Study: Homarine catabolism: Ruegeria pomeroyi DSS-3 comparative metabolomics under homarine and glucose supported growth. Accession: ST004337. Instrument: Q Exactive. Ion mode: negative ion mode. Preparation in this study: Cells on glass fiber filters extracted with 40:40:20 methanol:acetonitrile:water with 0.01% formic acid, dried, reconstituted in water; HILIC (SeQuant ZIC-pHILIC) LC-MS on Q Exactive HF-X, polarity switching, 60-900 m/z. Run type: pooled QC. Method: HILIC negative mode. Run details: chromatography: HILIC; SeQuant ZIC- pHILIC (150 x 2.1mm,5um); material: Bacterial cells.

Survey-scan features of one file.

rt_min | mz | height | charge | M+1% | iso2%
9.70 | 115.0057 | 5.8e4 | - | - | -
9.70 | 283.6375 | 3.4e4 | - | - | -
9.71 | 170.9960 | 7.8e4 | - | - | -
9.71 | 227.2013 | 4.0e4 | - | - | -
9.71 | 175.9536 | 3.8e4 | - | - | -
9.73 | 157.0098 | 1.8e5 | - | - | -
9.73 | 191.0563 | 4.5e4 | - | - | -
9.73 | 199.0043 | 4.5e4 | - | - | -
9.74 | 175.0607 | 1.9e5 | - | - | -
9.76 | 121.0508 | 3.3e5 | - | - | -
9.76 | 171.0668 | 3.2e5 | - | - | -
9.76 | 131.0352 | 2.3e5 | - | - | -
9.76 | 147.0666 | 1.9e5 | - | - | -
9.76 | 66.0085 | 1.8e5 | - | - | -
9.76 | 135.0665 | 1.5e5 | - | - | -
9.76 | 107.0239 | 1.4e5 | - | - | -
9.76 | 134.8639 | 1.2e5 | - | - | -
9.76 | 198.0779 | 1.2e5 | - | - | -
9.76 | 200.0937 | 1.2e5 | - | - | -
9.76 | 162.0665 | 1.1e5 | - | - | -
9.76 | 177.0773 | 1.1e5 | - | - | -
9.76 | 173.0821 | 1.1e5 | - | - | -
9.76 | 144.0556 | 1.0e5 | - | - | -
9.76 | 200.9999 | 9.5e4 | - | - | -
9.76 | 346.8788 | 8.4e4 | - | - | -
9.76 | 108.0555 | 7.3e4 | - | - | -
9.76 | 190.0728 | 7.0e4 | - | - | -
9.76 | 185.0825 | 6.9e4 | - | - | -
9.76 | 201.0773 | 6.6e4 | - | - | -
9.76 | 133.0590 | 5.7e4 | - | - | -
9.76 | 160.0508 | 5.7e4 | - | - | -
9.76 | 210.0782 | 5.2e4 | - | - | -
9.76 | 183.0669 | 5.1e4 | - | - | -
9.76 | 203.0932 | 4.3e4 | - | - | -
9.76 | 221.1543 | 4.1e4 | - | - | -
9.76 | 125.8990 | 3.5e4 | - | - | -
9.78 | 116.9274 | 1.4e5 | - | - | -
9.78 | 142.0499 | 1.0e5 | - | - | -
9.78 | 172.0620 | 8.6e4 | - | - | -
9.78 | 78.9176 | 8.1e4 | - | - | -
9.78 | 202.0727 | 8.0e4 | - | - | -
9.78 | 84.0191 | 6.0e4 | - | - | -
9.78 | 162.9592 | 4.6e4 | - | - | -
9.78 | 110.0429 | 4.1e4 | - | - | -
9.78 | 94.0285 | 3.5e4 | - | - | -
9.79 | 116.0705 | 6.3e4 | - | - | -
9.81 | 215.0324 | 6.2e4 | - | - | -
9.82 | 226.9100 | 6.1e4 | - | - | -
9.84 | 156.9540 | 3.8e4 | - | - | -
9.85 | 150.0299 | 4.7e4 | - | - | -
9.88 | 117.0909 | 4.5e4 | - | - | -
9.90 | 108.9950 | 7.5e4 | - | - | -
9.92 | 95.9750 | 1.9e5 | - | - | -
9.92 | 100.9449 | 1.3e5 | - | - | -
9.92 | 85.0282 | 9.9e4 | - | - | -
9.92 | 156.9507 | 4.2e4 | - | - | -
9.93 | 171.0667 | 3.1e5 | - | - | -
9.93 | 130.0400 | 3.0e5 | - | - | -
9.93 | 120.0556 | 3.0e5 | - | - | -
9.93 | 133.0509 | 2.5e5 | - | - | -
9.93 | 157.0510 | 2.4e5 | - | - | -
9.93 | 118.0399 | 2.3e5 | - | - | -
9.93 | 186.0777 | 1.5e5 | - | - | -
9.93 | 90.0086 | 1.2e5 | - | - | -
9.93 | 146.0714 | 1.1e5 | - | - | -
9.93 | 144.0557 | 1.1e5 | - | - | -
9.93 | 133.0397 | 9.0e4 | - | - | -
9.93 | 123.9009 | 8.5e4 | - | - | -
9.93 | 116.0243 | 5.8e4 | - | - | -
9.93 | 201.0774 | 5.6e4 | - | - | -
9.93 | 183.0670 | 5.1e4 | - | - | -
9.95 | 129.0182 | 1.7e5 | - | - | -
9.95 | 473.2827 | 6.8e4 | - | - | -
9.96 | 254.9065 | 5.7e4 | - | - | -
9.96 | 169.0975 | 4.7e4 | - | - | -
9.96 | 300.9041 | 3.8e4 | - | - | -
9.98 | 80.0105 | 8.6e4 | - | - | -
9.98 | 165.0400 | 4.2e4 | - | - | -
9.98 | 188.0926 | 4.1e4 | - | - | -
9.98 | 78.9730 | 3.7e4 | - | - | -
10.00 | 87.0075 | 6.7e4 | - | - | -
10.01 | 61.0174 | 1.3e5 | - | - | -
10.01 | 122.9664 | 5.0e4 | - | - | -
10.01 | 87.0187 | 4.9e4 | - | - | -
10.01 | 61.0046 | 4.5e4 | - | - | -
10.03 | 121.0508 | 3.0e5 | - | - | -
10.03 | 96.9836 | 2.0e5 | - | - | -
10.03 | 66.0085 | 1.9e5 | - | - | -
10.03 | 135.0665 | 1.1e5 | - | - | -
10.03 | 184.0620 | 5.1e4 | - | - | -
10.03 | 72.9918 | 4.7e4 | - | - | -
10.03 | 79.9561 | 4.6e4 | - | - | -
10.03 | 166.9565 | 3.6e4 | - | - | -
10.03 | 283.6374 | 3.5e4 | - | - | -
10.03 | 119.0239 | 3.5e4 | - | - | -
10.04 | 61.0006 | 2.9e5 | - | - | -
10.04 | 141.0659 | 5.1e4 | - | - | -
10.04 | 115.0052 | 3.9e4 | - | - | -
10.04 | 272.8833 | 3.3e4 | - | - | -
10.06 | 157.0113 | 4.5e4 | - | - | -
